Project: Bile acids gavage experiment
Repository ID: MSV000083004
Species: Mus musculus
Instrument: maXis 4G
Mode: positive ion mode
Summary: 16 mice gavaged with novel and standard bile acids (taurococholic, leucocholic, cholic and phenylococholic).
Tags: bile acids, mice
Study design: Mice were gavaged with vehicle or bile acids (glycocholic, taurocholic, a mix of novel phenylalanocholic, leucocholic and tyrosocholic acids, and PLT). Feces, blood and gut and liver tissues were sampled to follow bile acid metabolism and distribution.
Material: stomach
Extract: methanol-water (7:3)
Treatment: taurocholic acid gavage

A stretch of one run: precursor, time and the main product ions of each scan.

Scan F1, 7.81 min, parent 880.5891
ProductMz	88.0467	106.0562	155.0134	173.0205	260.0494	267.2660	305.9766	341.3033	342.3051	354.2924	421.2696	422.2711	508.2994	509.3053	526.3118	527.3109	528.3148
height	31	115	62	32	95	39	33	1000	230	61	249	74	157	77	287	70	31

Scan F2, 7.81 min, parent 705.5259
ProductMz	184.0753	185.0775	351.2478	352.2513	377.2642	378.2678	379.2677
height	340	52	570	110	1000	280	40

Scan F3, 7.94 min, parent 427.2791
ProductMz	81.0794	85.0335	95.0913	109.1048	113.0047	120.0861	127.0777	136.1257	193.0756	322.2234	425.2085	425.2684	427.2771
height	60	69	55	74	112	85	52	54	75	54	88	118	1000

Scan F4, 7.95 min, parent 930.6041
ProductMz	88.0422	106.0515	155.0137	156.0173	222.1236	261.0629	337.2658	339.2942	341.2569	341.3021	342.3062	354.2998	399.2581	413.1996	421.2672	422.2719	508.3009	509.3065	526.3111	527.3163	528.3130	574.3879
height	63	180	56	32	32	40	32	37	36	1000	193	39	40	32	315	42	231	53	405	111	31	153

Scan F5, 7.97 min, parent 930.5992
ProductMz	88.0438	104.1104	106.0550	155.0101	173.0298	173.1472	175.0242	260.0523	264.2325	297.0443	341.3017	342.3127	354.2987	355.3113	377.2543	416.1017	421.2739	439.1990	508.3023	509.3117	526.2375	526.3099	527.2488	527.3032	562.3683	574.3762	601.4993	628.5152	780.5384
height	120	64	287	108	55	64	45	125	56	46	1000	173	103	68	43	61	366	47	278	113	52	504	54	57	46	266	44	55	90

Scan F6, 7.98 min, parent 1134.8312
ProductMz	184.0757	204.0925	321.0344	548.2915	558.2632	608.4667	721.4803	722.4726	778.5554	779.5201	779.5494	780.3915	780.5524	781.5551	782.5610	783.5375
height	82	40	38	45	42	49	59	71	57	38	67	37	1000	798	305	40

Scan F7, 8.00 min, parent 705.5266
ProductMz	184.0739	185.0763	245.2214	263.2363	351.2467	352.2513	365.2648	377.2649	378.2662
height	857	70	31	66	302	41	113	1000	168

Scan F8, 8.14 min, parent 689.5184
ProductMz	77.0329	131.0878	166.0533	184.0753	196.0587	214.0703	239.2377	241.0215	313.2672	315.2732	332.2368	333.2377	335.2537	337.2097	341.3128	353.2650	354.2661	355.2694	356.2726	357.2837	358.2416	358.2831	359.2565	360.2420	361.2713	377.2655	461.2445	479.2415	485.2777	509.3014	551.4943	604.3182	634.3206	653.3558	687.3947	687.5130
height	48	45	182	52	98	174	72	46	97	39	40	127	88	47	37	530	1000	805	454	80	45	70	86	81	38	189	42	40	50	43	73	124	42	39	58	37

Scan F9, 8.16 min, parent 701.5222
ProductMz	184.0741	185.0766	299.1896	351.2480	369.1482	371.2486	373.2104	374.2242	377.2629
height	1000	46	33	66	38	49	158	30	162

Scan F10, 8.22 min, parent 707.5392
ProductMz	353.2657	354.2688	377.2659	378.2688	379.2799
height	368	70	1000	233	197

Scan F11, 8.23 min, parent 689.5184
ProductMz	184.0748	239.2359	265.2502	313.2715	333.2373	339.2858	353.2651	354.2680	355.2714	356.2715	357.2820	359.2464	479.2484
height	51	103	48	78	43	46	542	849	1000	330	76	47	40

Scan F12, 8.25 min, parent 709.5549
ProductMz	353.2610	354.2646	377.2602	378.2647	379.2763	380.2794
height	1000	208	131	35	859	192

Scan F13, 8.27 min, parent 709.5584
ProductMz	353.2632	354.2660	379.2791	380.2832
height	1000	192	816	178

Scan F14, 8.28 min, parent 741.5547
ProductMz	184.0727	379.2776	380.2804	381.2854	382.2862	383.2901	385.2573	385.7566	386.2614	413.2156
height	42	567	1000	797	283	47	72	41	46	58

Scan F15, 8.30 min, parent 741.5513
ProductMz	184.0706	265.2513	379.2787	380.2833	381.2856	382.2882	385.2588	385.7604	386.2574	413.2186
height	75	63	558	1000	708	225	106	68	72	41

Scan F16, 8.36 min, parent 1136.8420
ProductMz	122.1098	184.0723	379.2697	778.5189	778.5650	780.5497	781.5569	782.5503	783.5779
height	34	61	34	43	33	1000	338	167	53

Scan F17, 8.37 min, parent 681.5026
ProductMz	131.0197	174.8833	184.0777	216.1134	240.1005	287.1629	325.1620	325.2100	326.2151	379.2729	481.4003	679.4159
height	38	46	51	38	37	41	103	1000	184	45	42	109

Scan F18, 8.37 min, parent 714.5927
ProductMz	95.0907	97.1053	109.1043	121.1045	135.1196	149.1342	151.1515	163.1495	165.1652	247.2409	248.2449	265.2515	266.2547	283.2608	339.2876	340.2910	357.2976	358.3008
height	38	32	36	86	143	82	44	45	38	417	76	1000	210	59	620	141	121	31

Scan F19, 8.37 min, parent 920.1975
ProductMz	89.0650	205.1392	245.1750	248.2534	265.2500	266.2559	339.2895	357.2979	358.3048	385.2576	385.7589	386.2557	386.7587	387.2540	407.0665	411.2156	413.2170	414.2223	415.2126	515.2817	561.9022	562.8962	563.4033	563.9261	564.4022	564.9141	565.4044	766.5074	769.5107	780.5230
height	68	62	94	78	553	153	576	885	124	1000	517	461	301	179	70	68	575	95	294	62	132	63	532	128	203	183	129	69	122	84

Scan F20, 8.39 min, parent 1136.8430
ProductMz	562.3478	703.4766	721.4847	723.4950	725.5818	777.5298	778.5270	780.4410	780.5511	781.5580	782.5502
height	34	52	93	32	30	34	40	45	1000	546	142

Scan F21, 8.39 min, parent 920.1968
ProductMz	147.1038	239.1210	265.2495	266.2497	267.2662	283.2613	284.2616	339.2869	340.2930	357.2965	358.2972	384.2430	384.7523	385.1653	385.2591	385.7570	386.2614	386.7541	387.2584	387.7398	388.2543	411.2237	413.2204	414.2180	415.2275	416.2178	562.4118	563.4018	563.9049	564.4066	564.9278	565.9071	605.5370	769.5070	770.5522	780.5519
height	93	71	425	68	56	138	54	320	182	710	117	73	119	98	1000	278	590	277	114	71	63	74	584	260	178	67	81	245	269	161	53	123	53	128	56	58

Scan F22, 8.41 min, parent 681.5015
ProductMz	111.0444	157.9899	184.0725	223.0982	323.1431	325.1607	325.2085	326.2209	353.2662	379.2778	679.4235
height	62	43	145	43	76	134	1000	57	107	139	60

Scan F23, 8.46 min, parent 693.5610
ProductMz	95.0215	133.0884	149.0623	184.0756	188.0699	193.0533	222.1273	223.0964	225.0447	245.0359	247.0554	265.1376	270.1059	294.2956	306.0500	333.2060	335.1077	335.1440	337.1641	337.2700	338.2744	339.1588	339.2861	340.1444	379.2773	380.2819
height	51	48	42	166	37	39	37	46	38	52	56	46	36	50	47	37	41	51	121	1000	203	68	114	45	660	135

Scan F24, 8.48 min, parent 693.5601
ProductMz	99.0405	109.1017	149.1367	151.0657	184.0731	219.0929	225.0437	248.1312	256.0679	267.1197	278.1783	335.1910	335.2554	337.1671	337.2695	338.2681	353.2560	359.7550	377.2716	379.2784	380.2463	380.2809	471.2923	691.4620
height	56	56	57	53	121	80	74	56	51	64	64	51	74	165	1000	264	104	56	109	922	64	264	57	54

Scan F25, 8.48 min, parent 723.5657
ProductMz	90.0706	169.0274	178.0981	180.8947	184.0749	185.0821	198.1216	301.0933	365.2646	367.2762	369.2826	377.2084	379.1956	379.2804	380.2853	381.1877	425.2743	427.2015	481.3101	720.5032
height	35	36	33	31	459	88	30	35	53	232	44	32	38	1000	212	34	41	32	36	47

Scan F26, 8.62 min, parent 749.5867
ProductMz	79.0613	104.1169	140.0709	177.1135	184.0754	185.0789	325.2127	339.2835	379.2807	380.2861	393.2967	394.2990	395.1619	395.3102	605.5493	606.5558
height	32	37	33	38	1000	95	58	49	973	278	610	144	47	35	220	112

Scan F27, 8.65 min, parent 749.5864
ProductMz	97.0675	98.9892	124.9856	125.0014	133.0871	137.0560	137.1391	141.0569	146.9845	164.0076	175.1403	184.0739	185.0771	221.1380	325.1920	337.1547	344.2149	379.2798	380.2816	381.2918	393.1827	393.2928	394.2958	397.2340	548.2665	605.5120	605.5555	606.5571	607.5685	746.5831	747.5805	749.5974
height	34	33	35	31	40	33	36	32	57	51	30	1000	86	32	32	48	31	486	212	33	56	341	58	36	35	57	249	64	31	58	35	36

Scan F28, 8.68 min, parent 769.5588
ProductMz	86.0997	89.0628	122.9113	125.0080	184.0745	185.0901	191.1283	213.1106	219.1568	331.1666	339.1599	354.2474	411.9724	414.2342	455.2701	626.5244	627.5326	628.5479	632.4558	711.4935	754.5322	758.5862	766.5786	767.5609
height	32	42	34	38	1000	40	58	35	31	33	33	33	32	53	31	66	141	59	35	40	46	72	57	41

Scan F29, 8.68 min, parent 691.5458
ProductMz	107.0908	134.9955	152.0682	166.0505	169.0471	184.0748	185.0803	196.0627	229.0430	237.1127	248.8652	261.1189	278.2504	282.2797	302.2686	335.2546	336.2664	337.2690	339.2866	347.2122	379.2833	482.0173	488.3391
height	37	40	38	76	39	331	40	45	37	65	46	45	38	41	46	1000	129	141	73	37	235	37	45

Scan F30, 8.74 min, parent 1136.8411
ProductMz	721.4786	780.5497	781.5528	782.5586
height	54	1000	498	132

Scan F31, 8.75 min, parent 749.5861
ProductMz	184.0742	185.0756	379.2804	380.2840	393.2946	394.2972	395.2953	605.5520	606.5513
height	305	31	854	161	1000	265	34	59	37

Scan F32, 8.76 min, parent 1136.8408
ProductMz	721.4755	778.5342	780.5506	781.5533	782.5570
height	53	32	1000	483	138

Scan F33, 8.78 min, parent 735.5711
ProductMz	184.0747	377.2630	379.2806	380.2847
height	554	46	1000	231

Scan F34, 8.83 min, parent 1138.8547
ProductMz	721.4835	780.5509	781.5550	782.5560
height	52	1000	478	149

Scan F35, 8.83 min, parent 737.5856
ProductMz	184.0741	377.2638	379.2807	380.2829	381.2952	382.2995
height	218	32	1000	218	864	145

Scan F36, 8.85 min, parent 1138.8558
ProductMz	721.4732	722.4830	780.5501	781.5551	782.5606	783.5592
height	54	35	1000	539	132	31

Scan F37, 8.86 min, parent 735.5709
ProductMz	184.0746	377.2629	379.2805	380.2838	381.2954
height	400	62	1000	177	311

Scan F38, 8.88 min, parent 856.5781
ProductMz	86.1019	87.1066	133.0867	146.9836	147.1042	164.9859	184.0764	203.1715	211.1336	283.0198	513.2366	524.3122	572.3394	576.5104	649.5237	650.5232	651.5249	652.5338	653.5502	671.4957	672.5065	672.5712	673.5159	674.5132	675.5110	795.4024	795.4896	796.4999	797.4976	798.4238	798.5125	799.5005	800.5281	801.5390	854.5607	856.5743
height	276	42	97	1000	86	60	247	45	41	60	156	49	42	43	127	73	161	49	42	811	255	40	860	324	59	64	537	400	645	49	252	64	65	64	996	920

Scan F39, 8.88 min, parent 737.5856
ProductMz	184.0743	185.0788	379.2798	380.2844	381.2943	382.2987	681.4838
height	375	31	1000	201	446	85	34

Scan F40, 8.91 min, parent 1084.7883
ProductMz	87.1064	113.0629	146.9835	159.1415	161.1165	293.1277	506.0442	561.3450	721.4847	757.5808	780.5479	781.5530	782.5659	807.5648
height	45	57	44	52	47	49	49	51	89	41	1000	438	112	48
